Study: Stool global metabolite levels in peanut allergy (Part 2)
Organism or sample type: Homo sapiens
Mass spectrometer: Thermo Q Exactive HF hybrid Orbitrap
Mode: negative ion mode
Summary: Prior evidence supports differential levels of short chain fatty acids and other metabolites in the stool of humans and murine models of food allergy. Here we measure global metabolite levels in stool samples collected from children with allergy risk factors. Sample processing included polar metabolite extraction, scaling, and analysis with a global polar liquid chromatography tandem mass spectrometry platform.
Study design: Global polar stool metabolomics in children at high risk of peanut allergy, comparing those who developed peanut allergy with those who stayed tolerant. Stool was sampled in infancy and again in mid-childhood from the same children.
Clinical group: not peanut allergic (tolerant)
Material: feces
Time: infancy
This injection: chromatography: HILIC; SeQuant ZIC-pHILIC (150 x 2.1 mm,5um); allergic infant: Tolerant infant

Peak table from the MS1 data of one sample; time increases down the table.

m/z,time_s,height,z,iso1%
92.0207,525,4.6e4,-,-
333.1304,525,3.6e4,-,-
240.0958,527,6.1e4,-,-
96.9687,527,6.0e4,-,-
74.9926,528,4.3e4,-,-
157.0501,529,1.3e5,-,-
233.0299,529,6.6e4,-,-
191.0192,529,3.4e4,-,-
179.0346,531,2.2e5,1,6
293.0516,531,9.2e4,-,-
182.0454,531,4.7e4,-,-
232.0823,531,4.5e4,-,-
122.9668,531,4.4e4,-,-
173.0563,531,4.2e4,-,-
116.0346,531,4.0e4,-,-
105.9351,531,3.5e4,-,-
94.9967,531,3.5e4,-,-
398.1124,532,8.5e4,-,-
132.0660,532,7.0e4,-,-
279.0986,532,3.9e4,-,-
237.0614,532,3.4e4,-,-
150.0416,533,3.9e4,-,-
133.0500,535,6.0e4,-,-
166.0797,535,4.4e4,-,-
156.0661,535,3.9e4,-,-
129.0551,535,3.7e4,-,-
102.0551,536,5.8e4,-,-
96.9763,536,3.8e4,-,-
80.9642,536,3.5e4,-,-
244.0938,536,3.4e4,-,-
101.0598,537,1.1e5,-,-
115.0757,537,9.8e4,-,-
305.0513,537,6.1e4,-,-
220.0822,538,8.4e4,-,-
108.0495,538,4.1e4,-,-
399.1148,538,4.0e4,-,-
243.1460,538,3.9e4,-,-
188.9389,538,3.6e4,-,-
157.0865,540,4.1e4,-,-
116.0477,541,2.4e5,-,-
95.9791,541,7.8e4,-,-
93.0004,541,4.1e4,-,-
273.1345,541,3.4e4,-,-
175.0607,543,1.2e5,-,-
157.0249,543,6.0e4,-,-
225.0989,543,5.2e4,-,-
117.0547,543,4.9e4,-,-
94.9961,543,4.8e4,-,-
157.0501,543,4.4e4,-,-
353.1279,543,3.7e4,-,-
123.9013,544,7.0e4,-,-
280.0319,545,8.4e4,-,-
131.0900,545,7.9e4,-,-
185.0121,545,5.1e4,-,-
202.0716,545,4.9e4,-,-
122.9668,545,4.4e4,-,-
100.0393,545,4.2e4,-,-
204.0877,545,4.2e4,-,-
131.0343,545,3.6e4,-,-
128.0710,547,1.0e5,-,-
400.1462,547,5.1e4,-,-
222.0980,547,5.0e4,-,-
103.9980,547,5.0e4,-,-
143.0341,547,4.9e4,-,-
159.0292,547,4.2e4,-,-
386.0943,547,3.4e4,-,-
263.0772,548,2.2e5,1,11
215.0922,548,2.1e5,-,-
261.0615,548,2.0e5,1,6
117.0679,548,8.2e4,-,-
128.0345,548,5.8e4,-,-
132.0294,548,5.7e4,-,-
243.1237,548,5.4e4,-,-
661.1829,548,5.1e4,1,19
135.0444,548,4.6e4,-,-
114.9356,548,4.6e4,-,-
174.0618,548,4.4e4,-,-
102.0552,548,4.0e4,-,-
308.0988,548,3.8e4,-,-
235.0819,548,3.6e4,-,-
286.1883,548,3.4e4,-,-
253.0927,549,9.7e4,-,-
165.0189,549,9.5e4,-,-
101.0233,549,8.1e4,-,-
503.1624,549,7.3e4,-,-
233.0664,549,7.1e4,-,-
116.3680,549,6.5e4,-,-
274.9866,549,6.2e4,-,-
115.7744,549,6.2e4,-,-
149.0772,549,5.9e4,-,-
276.1201,549,5.2e4,-,-
330.0882,549,5.2e4,-,-
117.0548,549,4.5e4,-,-
365.0723,549,4.3e4,-,-
172.9573,549,4.2e4,-,-
171.0769,549,4.2e4,-,-
323.0983,551,1.8e5,1,14
131.0900,551,7.8e4,-,-
123.9012,551,7.5e4,-,-
131.0706,551,5.5e4,-,-
